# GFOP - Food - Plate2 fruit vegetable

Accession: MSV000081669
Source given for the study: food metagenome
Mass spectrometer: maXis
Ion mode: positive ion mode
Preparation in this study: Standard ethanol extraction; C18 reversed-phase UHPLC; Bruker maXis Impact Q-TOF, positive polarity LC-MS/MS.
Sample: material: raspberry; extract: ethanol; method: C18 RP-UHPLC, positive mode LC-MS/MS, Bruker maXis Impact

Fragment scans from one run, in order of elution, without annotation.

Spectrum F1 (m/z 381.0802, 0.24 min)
143.0197 / 12%, 155.0225 / 7%, 161.0292 / 12%, 173.0290 / 14%, 191.0409 / 11%, 200.0447 / 18%, 201.0172 / 6%, 203.0527 / 68%, 219.0268 / 11%, 381.0805 / 100%

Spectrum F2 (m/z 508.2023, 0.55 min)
120.0808 / 94%, 121.0841 / 7%, 149.0608 / 11%, 166.0863 / 100%, 167.0910 / 10%, 183.0672 / 3%, 317.0802 / 3%, 327.1232 / 3%, 345.1301 / 25%, 346.1353 / 3%

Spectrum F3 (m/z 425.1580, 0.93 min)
118.0667 / 2%, 144.0807 / 4%, 146.0599 / 17%, 147.0641 / 2%, 159.0921 / 5%, 188.0709 / 100%, 189.0743 / 14%, 205.0983 / 22%, 206.1006 / 3%, 243.0492 / 4%

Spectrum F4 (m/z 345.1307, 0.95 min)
132.0441 / 28%, 134.0621 / 11%, 150.0566 / 13%, 257.1039 / 16%, 259.1187 / 43%, 284.1136 / 48%, 302.1263 / 49%, 327.1201 / 47%, 328.1211 / 12%, 345.1316 / 100%

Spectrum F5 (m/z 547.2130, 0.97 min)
146.0584 / 9%, 159.0917 / 3%, 188.0703 / 100%, 189.0729 / 15%, 205.0978 / 28%, 206.1019 / 3%, 337.1104 / 3%, 345.1306 / 15%, 346.1378 / 3%, 353.1226 / 3%

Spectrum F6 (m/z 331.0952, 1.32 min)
105.0350 / 22%, 149.0609 / 100%, 163.0388 / 7%, 181.0528 / 10%, 189.0461 / 7%, 193.0503 / 25%, 211.0613 / 10%, 219.0164 / 7%, 235.0605 / 10%, 247.0594 / 17%

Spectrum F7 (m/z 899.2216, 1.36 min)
287.0552 / 4%, 329.0678 / 8%, 423.0710 / 12%, 424.0781 / 4%, 469.1287 / 3%, 557.1110 / 4%, 575.1185 / 100%, 576.1210 / 30%, 577.1279 / 9%, 899.2214 / 19%

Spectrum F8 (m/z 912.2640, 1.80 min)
145.0504 / 2%, 249.0769 / 5%, 267.0866 / 24%, 268.0917 / 2%, 429.1397 / 6%, 457.1181 / 2%, 466.1223 / 18%, 467.1275 / 3%, 469.1326 / 100%, 470.1364 / 14%

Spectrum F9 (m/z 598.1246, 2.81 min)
163.0398 / 31%, 247.0598 / 43%, 257.0432 / 50%, 275.0567 / 38%, 287.0548 / 76%, 311.0535 / 34%, 409.0911 / 38%, 449.0857 / 100%, 465.0441 / 33%, 483.0587 / 55%

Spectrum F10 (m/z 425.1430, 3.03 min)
97.0296 / 8%, 105.0338 / 9%, 127.0417 / 8%, 137.0222 / 10%, 219.0143 / 11%, 237.0280 / 9%, 287.0557 / 14%, 334.0629 / 10%, 379.0370 / 11%, 425.1424 / 100%

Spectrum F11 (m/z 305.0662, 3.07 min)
127.0383 / 2%, 137.0243 / 100%, 138.0272 / 7%, 139.0377 / 14%, 177.0178 / 2%, 179.0340 / 2%, 201.0899 / 11%, 202.0935 / 2%, 203.0314 / 4%, 270.1133 / 3%

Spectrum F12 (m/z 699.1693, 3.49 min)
123.0447 / 31%, 139.0383 / 72%, 151.0392 / 24%, 275.0565 / 48%, 283.0619 / 28%, 287.0536 / 100%, 288.0590 / 27%, 301.0700 / 78%, 409.0910 / 41%, 427.1037 / 33%

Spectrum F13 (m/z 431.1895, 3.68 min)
86.0969 / 2%, 199.1875 / 2%, 237.0292 / 3%, 275.0195 / 3%, 285.0023 / 6%, 285.1291 / 4%, 303.0139 / 100%, 304.0190 / 5%, 319.1105 / 7%, 431.1894 / 66%

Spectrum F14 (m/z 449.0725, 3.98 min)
121.0263 / 3%, 163.0405 / 3%, 277.0283 / 3%, 285.0012 / 9%, 287.0569 / 21%, 302.0078 / 10%, 303.0063 / 4%, 317.0302 / 100%, 318.0338 / 15%, 319.0335 / 4%

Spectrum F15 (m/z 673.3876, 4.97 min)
425.3402 / 3%, 511.3405 / 11%, 512.3447 / 5%, 673.3921 / 100%

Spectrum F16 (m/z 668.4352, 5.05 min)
187.1475 / 13%, 201.1641 / 11%, 205.1604 / 14%, 338.1199 / 10%, 407.3301 / 15%, 421.3092 / 10%, 439.3179 / 7%, 453.3354 / 8%, 622.0300 / 100%, 623.0362 / 10%

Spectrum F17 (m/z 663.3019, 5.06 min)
150.0915 / 21%, 299.1384 / 22%, 325.1179 / 22%, 337.1191 / 100%, 448.2234 / 28%, 474.2009 / 68%, 475.2069 / 29%, 506.2290 / 29%, 622.0283 / 39%, 631.2719 / 21%

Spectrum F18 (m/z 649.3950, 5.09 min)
337.1088 / 11%, 338.1223 / 6%, 449.1918 / 5%, 450.1993 / 5%, 487.3420 / 100%, 488.3453 / 36%, 489.3480 / 6%, 491.2029 / 8%, 492.2077 / 6%, 614.2701 / 8%

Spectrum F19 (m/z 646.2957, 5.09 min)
166.0869 / 17%, 325.1201 / 20%, 337.1180 / 45%, 450.1998 / 25%, 487.3425 / 100%, 488.3457 / 28%, 490.1979 / 43%, 491.2028 / 28%, 492.2112 / 20%, 613.2654 / 29%

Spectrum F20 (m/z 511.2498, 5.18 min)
123.1145 / 18%, 179.1807 / 20%, 335.0975 / 100%, 337.1039 / 14%, 511.2473 / 66%

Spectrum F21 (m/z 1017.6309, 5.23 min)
201.1645 / 27%, 391.3005 / 47%, 409.3097 / 34%, 435.2894 / 32%, 437.3054 / 82%, 438.3080 / 28%, 453.3014 / 51%, 455.3159 / 100%, 456.3186 / 31%, 481.2962 / 58%

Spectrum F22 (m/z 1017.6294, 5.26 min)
201.1636 / 29%, 391.2993 / 41%, 409.3096 / 39%, 435.2906 / 41%, 437.3066 / 100%, 438.3102 / 27%, 453.3011 / 53%, 455.3158 / 89%, 456.3190 / 28%, 481.2928 / 60%

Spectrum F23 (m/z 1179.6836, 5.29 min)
391.2997 / 42%, 409.3102 / 35%, 419.2958 / 36%, 437.3047 / 97%, 438.3082 / 26%, 453.2992 / 32%, 455.3155 / 100%, 456.3203 / 27%, 481.2965 / 44%, 483.3112 / 26%

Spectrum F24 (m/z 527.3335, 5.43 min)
525.3226 / 10%, 527.3348 / 100%

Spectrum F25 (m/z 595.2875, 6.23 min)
93.0693 / 4%, 95.0861 / 9%, 121.1033 / 8%, 123.1194 / 5%, 133.0993 / 6%, 161.1296 / 6%, 287.0570 / 10%, 335.2596 / 100%, 336.2607 / 25%

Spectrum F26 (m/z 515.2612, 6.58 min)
86.0974 / 4%, 104.0923 / 5%, 104.1086 / 13%, 125.0003 / 7%, 184.0739 / 100%, 258.1102 / 3%, 335.2600 / 4%, 487.2645 / 3%, 500.3167 / 7%, 515.2655 / 43%

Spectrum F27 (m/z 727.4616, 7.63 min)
184.0716 / 2%, 599.5041 / 8%, 600.5125 / 4%, 727.4625 / 100%

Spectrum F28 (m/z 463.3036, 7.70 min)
337.1639 / 5%, 463.3026 / 100%

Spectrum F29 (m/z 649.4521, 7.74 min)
337.1054 / 11%, 338.1080 / 2%, 649.4498 / 100%

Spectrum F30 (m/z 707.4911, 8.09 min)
184.0737 / 5%, 291.2345 / 3%, 707.4929 / 100%

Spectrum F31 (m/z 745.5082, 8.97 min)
148.9978 / 8%, 599.5062 / 4%, 603.5346 / 4%, 604.5363 / 2%, 617.4536 / 3%, 618.4586 / 2%, 621.4841 / 4%, 622.4849 / 2%, 743.4632 / 3%, 745.5081 / 100%

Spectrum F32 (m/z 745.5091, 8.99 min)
148.9977 / 30%, 575.5014 / 7%, 599.5083 / 16%, 603.5370 / 24%, 604.5390 / 7%, 617.4489 / 14%, 621.4852 / 17%, 622.4949 / 7%, 743.4611 / 7%, 745.5079 / 100%

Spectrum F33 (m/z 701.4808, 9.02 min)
111.1157 / 4%, 573.4901 / 21%, 574.4848 / 7%, 575.5059 / 11%, 577.5233 / 4%, 701.4804 / 100%

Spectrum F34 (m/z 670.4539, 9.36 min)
505.3451 / 3%, 575.4980 / 7%, 622.0400 / 4%, 667.4045 / 12%, 668.4093 / 4%, 670.4534 / 100%

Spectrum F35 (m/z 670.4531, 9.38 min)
575.5018 / 8%, 667.4005 / 7%, 667.6260 / 12%, 668.4116 / 5%, 670.4537 / 100%

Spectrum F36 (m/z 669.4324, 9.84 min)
365.0994 / 5%, 575.5024 / 7%, 622.0303 / 5%, 646.4246 / 7%, 667.3994 / 11%, 667.6171 / 5%, 669.4268 / 100%

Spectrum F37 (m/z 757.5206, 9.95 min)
124.9980 / 1%, 184.0735 / 100%, 185.0770 / 6%, 389.2553 / 1%, 447.2776 / 1%, 573.4878 / 4%, 574.4852 / 1%, 631.5610 / 2%, 755.4609 / 4%, 757.5170 / 49%

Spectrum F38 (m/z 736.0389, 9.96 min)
87.0449 / 47%, 108.0864 / 91%, 117.0901 / 92%, 164.0086 / 55%, 175.1366 / 60%, 233.1774 / 57%, 295.1951 / 53%, 306.2803 / 100%, 335.2651 / 44%, 589.4544 / 46%

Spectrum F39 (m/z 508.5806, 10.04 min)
508.4933 / 2%, 508.5810 / 100%

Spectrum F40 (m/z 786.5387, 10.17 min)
184.0737 / 88%, 185.0774 / 12%, 263.2366 / 3%, 389.2546 / 3%, 599.4998 / 14%, 600.5060 / 6%, 659.5965 / 8%, 783.5762 / 3%, 784.5800 / 4%, 786.5372 / 100%

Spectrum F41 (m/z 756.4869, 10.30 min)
87.0444 / 3%, 148.9999 / 3%, 184.0742 / 67%, 417.2479 / 3%, 573.4887 / 4%, 627.5294 / 4%, 629.5562 / 3%, 631.5671 / 4%, 733.4855 / 3%, 756.4916 / 100%

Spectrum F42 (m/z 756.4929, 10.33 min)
184.0741 / 61%, 185.0763 / 2%, 573.4957 / 5%, 627.5468 / 2%, 631.5664 / 5%, 632.5732 / 2%, 733.4975 / 3%, 733.9877 / 5%, 753.5445 / 3%, 756.4911 / 100%

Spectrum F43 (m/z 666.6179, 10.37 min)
173.1335 / 6%, 297.2676 / 8%, 308.3319 / 10%, 324.3272 / 35%, 325.3282 / 13%, 335.3586 / 10%, 352.3584 / 36%, 353.3614 / 10%, 664.6035 / 6%, 666.6193 / 100%

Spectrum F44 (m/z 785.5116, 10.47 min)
184.0746 / 37%, 365.1029 / 3%, 417.2460 / 3%, 599.5041 / 9%, 600.5027 / 4%, 601.5111 / 2%, 660.6010 / 2%, 762.5119 / 2%, 763.0172 / 3%, 785.5099 / 100%

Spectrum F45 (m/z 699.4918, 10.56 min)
135.1181 / 11%, 261.2231 / 15%, 571.4731 / 17%, 572.4717 / 14%, 573.4894 / 100%, 574.4949 / 35%, 575.5002 / 30%, 576.5117 / 15%, 577.5222 / 11%, 599.5059 / 16%

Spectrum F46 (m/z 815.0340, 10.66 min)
417.2413 / 4%, 475.2847 / 3%, 533.3253 / 3%, 591.5012 / 8%, 597.4933 / 6%, 599.4998 / 3%, 765.5048 / 3%, 791.5200 / 3%, 792.0342 / 5%, 815.0344 / 100%

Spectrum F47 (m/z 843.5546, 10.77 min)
87.0461 / 4%, 124.0879 / 8%, 597.4860 / 10%, 599.5005 / 4%, 617.5095 / 17%, 618.5150 / 10%, 649.4077 / 4%, 820.5605 / 6%, 821.0602 / 5%, 843.5521 / 100%

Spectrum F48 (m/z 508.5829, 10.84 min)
506.5286 / 12%, 508.5818 / 100%

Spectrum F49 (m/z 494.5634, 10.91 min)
290.7953 / 4%, 318.7920 / 10%, 334.8061 / 5%, 336.8048 / 12%, 379.8034 / 5%, 381.7964 / 8%, 426.7955 / 7%, 491.3004 / 8%, 492.3034 / 5%, 494.5653 / 100%

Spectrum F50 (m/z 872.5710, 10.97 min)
365.1015 / 3%, 417.2520 / 2%, 475.2881 / 4%, 533.3354 / 3%, 591.3853 / 3%, 649.4106 / 3%, 707.4540 / 2%, 765.4917 / 3%, 850.0759 / 4%, 872.5774 / 100%

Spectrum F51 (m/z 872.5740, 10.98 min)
87.0447 / 4%, 359.2057 / 3%, 365.1035 / 3%, 417.2429 / 5%, 475.2879 / 5%, 533.3324 / 3%, 765.4904 / 2%, 849.5626 / 3%, 870.0999 / 3%, 872.5744 / 100%

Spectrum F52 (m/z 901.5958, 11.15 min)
417.2437 / 3%, 475.2845 / 3%, 533.3298 / 5%, 591.3629 / 4%, 649.4160 / 5%, 707.4578 / 4%, 765.5029 / 2%, 899.1279 / 3%, 899.6215 / 3%, 901.5956 / 100%

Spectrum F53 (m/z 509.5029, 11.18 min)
226.2155 / 10%, 253.2660 / 16%, 254.2480 / 100%, 255.2517 / 13%, 281.2960 / 12%, 282.2779 / 96%, 283.2854 / 28%, 299.3048 / 23%, 310.3071 / 13%, 506.5301 / 28%

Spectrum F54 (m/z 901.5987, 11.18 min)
87.0443 / 2%, 157.1225 / 4%, 475.2838 / 4%, 533.3286 / 4%, 591.3603 / 2%, 649.4154 / 3%, 707.4606 / 3%, 765.5034 / 5%, 899.6238 / 4%, 901.5958 / 100%

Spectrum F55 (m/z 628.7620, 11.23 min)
365.1104 / 4%, 380.2442 / 4%, 389.2445 / 3%, 628.7592 / 100%

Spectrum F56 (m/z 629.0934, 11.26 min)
337.1010 / 5%, 626.0337 / 4%, 629.0936 / 100%

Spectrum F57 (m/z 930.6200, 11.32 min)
87.0455 / 5%, 177.1205 / 3%, 200.1248 / 3%, 533.3317 / 4%, 591.3702 / 3%, 649.4200 / 5%, 765.4914 / 4%, 928.1368 / 4%, 928.6380 / 3%, 930.6176 / 100%

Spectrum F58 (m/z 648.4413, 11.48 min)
337.1027 / 20%, 338.1057 / 3%, 389.2541 / 3%, 438.2778 / 3%, 447.2909 / 4%, 632.0779 / 5%, 632.4173 / 3%, 632.7568 / 3%, 648.4401 / 100%

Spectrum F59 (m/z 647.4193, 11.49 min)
337.1041 / 38%, 380.2418 / 7%, 389.2515 / 7%, 438.2842 / 7%, 452.2827 / 6%, 632.0797 / 7%, 632.7580 / 6%, 647.4210 / 100%

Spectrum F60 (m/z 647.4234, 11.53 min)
337.1052 / 19%, 338.1023 / 5%, 409.2659 / 8%, 467.8253 / 5%, 475.2780 / 5%, 505.3238 / 4%, 632.0895 / 7%, 632.4227 / 6%, 632.7440 / 7%, 647.4216 / 100%
